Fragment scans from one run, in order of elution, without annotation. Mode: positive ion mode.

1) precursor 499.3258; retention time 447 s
- 89.0572 18
- 97.1025 6
- 109.1020 5
- 111.1186 4
- 166.0900 5
- 168.1057 6
- 171.1143 5
- 175.1476 5
- 179.1467 5
- 187.1163 6
- 210.1120 5
- 213.1496 5
- 231.2099 7
- 258.8826 4
- 261.1871 4
- 261.2678 7
- 267.1975 7
- 269.1809 4
- 272.1694 4
- 276.9927 9
- 279.2033 5
- 283.1723 4
- 283.1969 4
- 283.2923 5
- 291.2333 7
- 319.2941 7
- 325.3021 5
- 367.3146 4
- 381.2941 9
- 436.3090 4
- 441.3285 5
- 443.3096 4
- 497.2621 5
- 497.3576 19
- 497.5077 4
- 499.3219 100

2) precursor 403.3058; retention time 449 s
- 95.0830 10
- 103.0538 5
- 119.0657 4
- 120.0820 19
- 121.1055 5
- 123.1185 4
- 133.0907 5
- 166.0851 39
- 167.0937 9
- 168.0941 5
- 195.1201 4
- 213.1998 6
- 223.1537 4
- 239.2379 6
- 247.1690 7
- 283.1672 4
- 283.2615 100
- 284.2615 24
- 285.2657 3
- 288.3481 4
- 309.2042 6
- 311.8138 6
- 355.3419 7
- 363.1663 5
- 375.1476 6
- 386.3396 4
- 393.7234 6
- 401.2737 4
- 401.3467 4

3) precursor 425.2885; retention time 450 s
- 83.0832 4
- 124.1211 5
- 133.0915 5
- 145.0806 4
- 159.1224 3
- 165.0906 6
- 174.1313 4
- 184.0644 5
- 186.1230 4
- 233.1536 3
- 247.1678 4
- 279.2099 4
- 322.3099 7
- 325.2756 5
- 330.2657 3
- 365.1763 4
- 378.3402 5
- 387.3288 3
- 389.2695 4
- 400.3429 6
- 423.2606 3
- 425.2832 100

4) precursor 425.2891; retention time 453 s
- 81.0710 18
- 89.0592 9
- 95.0840 19
- 110.1048 9
- 118.0856 8
- 123.0791 7
- 135.1154 8
- 137.1300 14
- 149.1328 7
- 173.1478 8
- 175.1385 8
- 177.1632 9
- 190.1255 5
- 196.1282 11
- 199.1543 12
- 282.1626 7
- 283.2643 7
- 287.1146 6
- 305.2838 8
- 308.2734 6
- 308.3025 5
- 319.3255 16
- 364.2505 10
- 366.3216 9
- 423.2430 9
- 425.2904 100

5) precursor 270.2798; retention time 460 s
- 85.1005 5
- 135.1153 2
- 179.1824 3
- 209.1027 2
- 253.1180 3
- 270.2811 100

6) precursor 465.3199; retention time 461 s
- 83.0877 10
- 85.0996 12
- 98.9837 14
- 115.0767 12
- 133.0870 15
- 157.1050 8
- 161.1212 10
- 165.1613 8
- 166.0581 10
- 195.0037 8
- 198.1456 10
- 205.0971 8
- 205.1182 10
- 225.0433 13
- 228.1877 11
- 254.2237 11
- 267.1332 9
- 283.2252 9
- 297.0898 12
- 309.2554 14
- 325.2722 11
- 336.1724 8
- 345.2770 13
- 389.3383 9
- 405.2970 39
- 406.2962 15
- 407.3085 17
- 421.1147 12
- 430.3372 8
- 433.7979 10
- 447.3535 9
- 447.3906 13
- 448.3651 11
- 449.3490 8
- 463.3005 12
- 465.3151 100

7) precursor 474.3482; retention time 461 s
- 85.1017 5
- 87.0450 6
- 88.9861 5
- 93.0712 6
- 95.0844 5
- 121.1073 5
- 133.0869 9
- 150.0903 5
- 153.0930 5
- 153.1499 4
- 166.0929 7
- 177.0296 5
- 177.1194 7
- 188.9960 4
- 199.1084 7
- 202.0348 5
- 203.1780 5
- 210.1883 7
- 218.1871 5
- 221.1358 8
- 243.1441 6
- 283.2644 83
- 297.1948 5
- 297.2809 4
- 303.1394 4
- 309.2795 100
- 310.2743 15
- 333.3211 4
- 341.2486 4
- 355.2661 4
- 433.2783 5
- 439.3375 4
- 459.3773 10
- 471.3196 13
- 471.3493 8
- 472.3547 11

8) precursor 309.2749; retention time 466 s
- 83.0870 20
- 84.0797 7
- 93.0721 7
- 107.0838 8
- 121.0982 7
- 151.0981 7
- 191.1758 8
- 196.1769 6
- 205.1444 8
- 262.9247 9
- 268.2219 6
- 275.2059 7
- 307.1281 6
- 309.2778 100

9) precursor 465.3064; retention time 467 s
- 83.0831 52
- 97.1019 58
- 98.9882 61
- 135.0811 48
- 145.0997 44
- 146.0973 38
- 165.0910 65
- 177.1107 89
- 177.1651 35
- 205.0835 48
- 213.1193 42
- 227.2058 100
- 267.1412 39
- 272.1022 48
- 289.2722 33
- 297.2841 48
- 299.0781 38
- 301.0593 36
- 316.0031 62
- 316.7234 35
- 335.3541 56
- 345.2747 97
- 345.3118 39
- 350.1911 41
- 354.9711 48
- 387.3236 32
- 403.3629 33
- 405.2991 91
- 406.3012 61
- 410.3176 48
- 427.3533 65
- 440.8422 36
- 445.3706 44
- 463.2202 32
- 463.3470 45
- 463.3829 58

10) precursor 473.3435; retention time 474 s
- 81.0709 9
- 87.0443 7
- 89.0570 15
- 115.0725 5
- 123.1208 6
- 133.0857 54
- 134.0910 6
- 142.0936 7
- 143.1058 6
- 151.1237 5
- 159.0921 11
- 164.1063 5
- 171.1365 40
- 172.1422 14
- 177.1080 13
- 182.0811 5
- 188.9061 7
- 191.1446 5
- 199.1706 16
- 203.1283 5
- 204.9389 6
- 221.1373 11
- 225.1648 6
- 227.2023 17
- 228.2095 9
- 229.2098 7
- 265.1691 5
- 307.2934 6
- 309.1868 6
- 311.2946 100
- 312.2966 23
- 313.3044 7
- 414.3817 5
- 459.2925 6
- 470.3600 13
- 471.3282 37

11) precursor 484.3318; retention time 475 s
- 81.0311 5
- 82.0710 3
- 85.1008 5
- 95.0821 9
- 96.0877 3
- 97.0985 4
- 115.1094 9
- 117.0943 4
- 123.1155 8
- 124.1134 5
- 133.0901 8
- 137.1133 7
- 144.0734 3
- 148.1193 4
- 149.1303 4
- 172.1429 4
- 173.1540 10
- 183.2053 4
- 185.1332 5
- 188.0953 5
- 228.2081 7
- 229.1449 4
- 231.2001 6
- 232.1305 8
- 301.2247 6
- 311.2928 100
- 312.2993 16
- 371.2443 3
- 475.8309 4
- 481.3486 5
- 481.5054 4
- 482.3530 4
- 482.4001 7

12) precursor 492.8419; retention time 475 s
- 89.0606 8
- 95.0859 2
- 102.0699 2
- 126.0228 2
- 131.0704 2
- 133.0847 13
- 143.1065 3
- 154.8126 2
- 171.1356 7
- 177.1116 16
- 200.1803 2
- 208.0517 4
- 219.2022 3
- 221.1419 5
- 227.2005 2
- 229.0993 2
- 239.1423 2
- 258.2309 2
- 267.2671 3
- 297.2765 6
- 311.2454 4
- 311.2941 100
- 312.2992 16
- 313.2466 5
- 313.3007 2
- 351.2455 3
- 365.3614 4
- 371.2188 3
- 415.2566 2
- 430.2747 2
- 432.8310 2
- 468.3510 2
- 474.4016 3
- 477.3915 3

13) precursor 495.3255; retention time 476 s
- 85.1026 4
- 89.0596 19
- 111.0776 3
- 114.0965 3
- 123.1176 3
- 133.0870 18
- 139.1535 3
- 155.0980 9
- 163.1425 3
- 166.0935 4
- 171.1421 3
- 176.0952 2
- 177.1090 10
- 178.1241 4
- 221.1420 4
- 227.1996 3
- 231.0977 3
- 267.2736 3
- 276.1543 5
- 281.2477 3
- 292.2403 2
- 298.2892 3
- 309.2714 2
- 311.2950 100
- 312.2991 16
- 355.3037 3
- 371.2234 4
- 441.3389 3
- 459.4200 3
- 481.3708 3
- 493.3520 3
- 495.3232 75

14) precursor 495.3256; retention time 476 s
- 89.0589 7
- 98.9813 3
- 102.0699 3
- 111.0443 3
- 111.1151 3
- 121.0992 3
- 129.0574 4
- 132.0757 4
- 132.9081 4
- 133.0886 27
- 149.1352 3
- 151.1495 3
- 177.1115 17
- 179.0704 3
- 179.1268 3
- 199.1071 3
- 221.1334 5
- 223.1728 3
- 237.1469 5
- 265.1699 3
- 267.2679 5
- 299.1952 3
- 309.1948 8
- 310.8808 3
- 311.2953 100
- 312.2988 28
- 312.8585 5
- 313.3043 8
- 317.2604 3
- 329.2256 4
- 334.3042 3
- 353.2275 4
- 365.3388 4
- 495.3229 85

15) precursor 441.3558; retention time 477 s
- 81.0658 3
- 85.0996 4
- 87.0442 2
- 89.0587 3
- 97.0992 3
- 123.1143 5
- 131.0709 3
- 133.1010 2
- 146.1053 4
- 151.1506 2
- 165.1659 3
- 167.1836 2
- 179.1850 5
- 199.0980 4
- 228.2007 3
- 229.0425 3
- 267.2564 3
- 328.7345 3
- 351.3296 4
- 368.3270 3
- 383.2967 2
- 423.3297 2
- 439.5061 2
- 441.3533 100

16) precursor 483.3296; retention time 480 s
- 87.0456 10
- 89.0618 13
- 95.0832 8
- 115.1113 11
- 129.0666 7
- 151.1487 8
- 171.1437 11
- 173.1553 13
- 175.1296 9
- 178.1248 8
- 206.1112 7
- 213.1490 9
- 227.1571 7
- 239.1406 11
- 293.2332 9
- 311.2976 50
- 331.2569 9
- 340.3207 6
- 354.3305 7
- 367.3246 7
- 376.3030 7
- 421.2357 10
- 429.2851 9
- 434.2867 10
- 439.3145 8
- 445.3145 5
- 449.3938 8
- 463.3974 13
- 463.4258 12
- 464.3885 7
- 465.3902 7
- 470.3270 8
- 481.2678 21
- 481.3509 27
- 481.8215 9
- 483.3330 100

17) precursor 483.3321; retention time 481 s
- 80.0559 16
- 81.0305 6
- 81.0676 8
- 87.0458 11
- 95.0835 9
- 109.1021 6
- 163.1492 11
- 169.0462 9
- 169.1590 8
- 171.0532 9
- 181.1792 8
- 197.1179 7
- 201.1127 6
- 229.1905 8
- 259.2024 10
- 261.1458 7
- 273.1829 7
- 284.2692 10
- 299.0656 6
- 303.3449 9
- 308.8118 9
- 311.2971 24
- 312.2749 6
- 313.3087 8
- 437.3316 5
- 463.3983 11
- 480.3814 16
- 481.2697 6
- 481.5608 12
- 483.3309 100

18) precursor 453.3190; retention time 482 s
- 185.8665 6
- 207.0906 5
- 222.0353 5
- 279.8708 4
- 303.1239 4
- 308.6955 9
- 327.2296 5
- 333.0921 5
- 344.1669 6
- 348.1359 5
- 372.2230 3
- 433.3887 7
- 438.4724 4
- 450.3639 6
- 451.3027 4
- 453.3216 100

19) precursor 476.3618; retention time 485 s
- 81.0688 2
- 87.0454 4
- 95.0854 5
- 103.0404 4
- 114.0658 2
- 115.0621 2
- 117.0921 2
- 137.1339 3
- 163.0980 2
- 175.1490 3
- 177.1162 2
- 209.0982 4
- 228.1797 2
- 239.2361 2
- 260.2144 2
- 283.2621 14
- 285.2585 2
- 311.2064 2
- 311.2955 100
- 312.2444 1
- 312.2986 18
- 313.2952 3
- 318.2534 3
- 335.2909 2
- 366.2671 2
- 393.3480 1
- 474.3657 2

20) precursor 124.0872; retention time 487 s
- 83.0666 10
- 124.0870 100

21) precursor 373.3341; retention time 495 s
- 79.0543 4
- 85.1004 4
- 123.1191 4
- 139.0959 5
- 139.1473 3
- 149.0470 4
- 163.1540 3
- 168.0034 4
- 177.1386 4
- 202.9150 3
- 209.1357 4
- 217.1880 3
- 218.1059 3
- 245.2360 6
- 249.9893 4
- 267.2692 15
- 284.9936 3
- 311.2947 100
- 312.3007 39
- 353.2017 4
- 353.3611 6
- 371.3093 6

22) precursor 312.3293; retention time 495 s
- 83.0844 100
- 85.1012 90
- 93.0704 71
- 123.1173 51
- 127.1436 41
- 145.0960 53
- 153.0895 47
- 154.0779 73
- 155.0660 41
- 157.1076 55
- 173.1345 55
- 200.1473 51
- 204.0295 39
- 270.2746 88
- 271.2848 63
- 273.8413 76
- 310.3071 76

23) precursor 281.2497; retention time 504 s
- 83.0867 42
- 97.1023 26
- 137.0959 34
- 145.1005 35
- 147.1120 40
- 163.1492 37
- 176.1562 45
- 182.1946 32
- 183.1432 26
- 210.2231 42
- 246.2291 32
- 263.2391 48
- 266.2910 100

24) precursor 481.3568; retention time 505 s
- 95.0866 4
- 165.1673 4
- 171.1385 4
- 194.1182 6
- 311.2933 8
- 312.2995 4
- 344.1639 7
- 359.6502 8
- 372.8394 5
- 381.3289 6
- 416.3786 5
- 443.3692 4
- 451.2039 4
- 461.4044 4
- 479.2801 7
- 479.3351 5
- 479.3733 6
- 479.5417 5
- 481.3525 100

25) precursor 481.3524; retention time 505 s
- 81.0714 5
- 83.0896 4
- 98.9854 4
- 132.9937 8
- 135.1194 6
- 147.1193 10
- 151.1125 5
- 171.1131 5
- 230.1765 4
- 240.1807 4
- 289.2078 4
- 311.2964 8
- 328.3287 6
- 351.3298 4
- 361.3297 6
- 364.2186 4
- 399.3068 3
- 409.3124 10
- 442.3583 4
- 443.3687 4
- 453.3382 5
- 461.3772 6
- 465.3559 3
- 478.3591 3
- 479.2476 4
- 479.3197 5
- 479.3921 6
- 479.4274 5
- 481.3484 100

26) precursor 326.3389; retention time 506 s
- 83.0854 7
- 85.0873 8
- 111.1215 10
- 139.1518 11
- 176.9831 9
- 282.3019 7
- 284.2935 80
- 285.0342 7
- 285.2979 12
- 286.3062 6
- 287.3483 5
- 288.1788 5
- 289.1794 6
- 307.2361 8
- 311.2829 5
- 324.1631 5
- 326.3423 100

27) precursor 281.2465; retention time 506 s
- 81.0687 57
- 84.0807 79
- 97.0660 41
- 97.1009 100
- 109.1028 43
- 113.9630 60
- 161.1310 78
- 169.1595 47
- 179.1773 52
- 181.1649 45
- 193.1646 50
- 201.0575 36
- 209.1995 72
- 221.2260 50
- 262.2188 41
- 264.2489 34
- 279.1211 36
- 279.2223 47

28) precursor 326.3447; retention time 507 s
- 95.0860 3
- 109.1024 4
- 126.0550 4
- 163.1472 3
- 173.1340 3
- 187.1490 8
- 201.1320 3
- 229.1973 5
- 243.2101 4
- 269.2207 3
- 270.9615 4
- 279.8946 3
- 284.2492 3
- 284.2962 100
- 285.3033 12
- 286.3004 6
- 324.3242 8
- 326.3405 20

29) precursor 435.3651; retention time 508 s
- 85.1023 12
- 98.9848 100
- 99.0794 4
- 109.0982 10
- 116.9941 6
- 121.0955 6
- 132.0894 8
- 163.1469 8
- 164.9822 6
- 180.9794 5
- 194.9903 7
- 197.0099 8
- 198.9905 6
- 199.1780 9
- 252.1688 7
- 268.1647 4
- 323.2673 4
- 361.2648 5
- 362.2468 4
- 419.9084 4
- 433.2781 16
- 433.3005 14
- 433.3606 10

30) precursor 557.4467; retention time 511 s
- 81.0689 2
- 83.0847 3
- 86.0598 3
- 97.1044 2
- 109.1003 2
- 115.1106 5
- 117.0907 14
- 123.1163 2
- 133.1013 3
- 137.0980 2
- 137.1319 2
- 144.1012 2
- 161.1369 2
- 166.1282 2
- 173.1524 3
- 175.1360 5
- 213.1660 2
- 227.1975 2
- 231.0668 2
- 233.1765 2
- 263.1971 2
- 279.2318 2
- 283.2620 2
- 293.2400 2
- 303.2321 1
- 307.2635 2
- 355.2663 2
- 417.3690 2
- 465.3662 2
- 521.4366 2
- 523.4476 3
- 541.4653 3
- 554.4392 2
- 555.2672 1
- 555.3867 100
- 557.4449 80

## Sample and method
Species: Homo sapiens
MS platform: maXis impact HD
Material: stool (fecal swab)
Extract: 90% ethanol-water
Method: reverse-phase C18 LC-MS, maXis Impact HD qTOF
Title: American Gut Phase 1 - Metabolomics
Keywords: human, stool, fecal, metabolome
MassIVE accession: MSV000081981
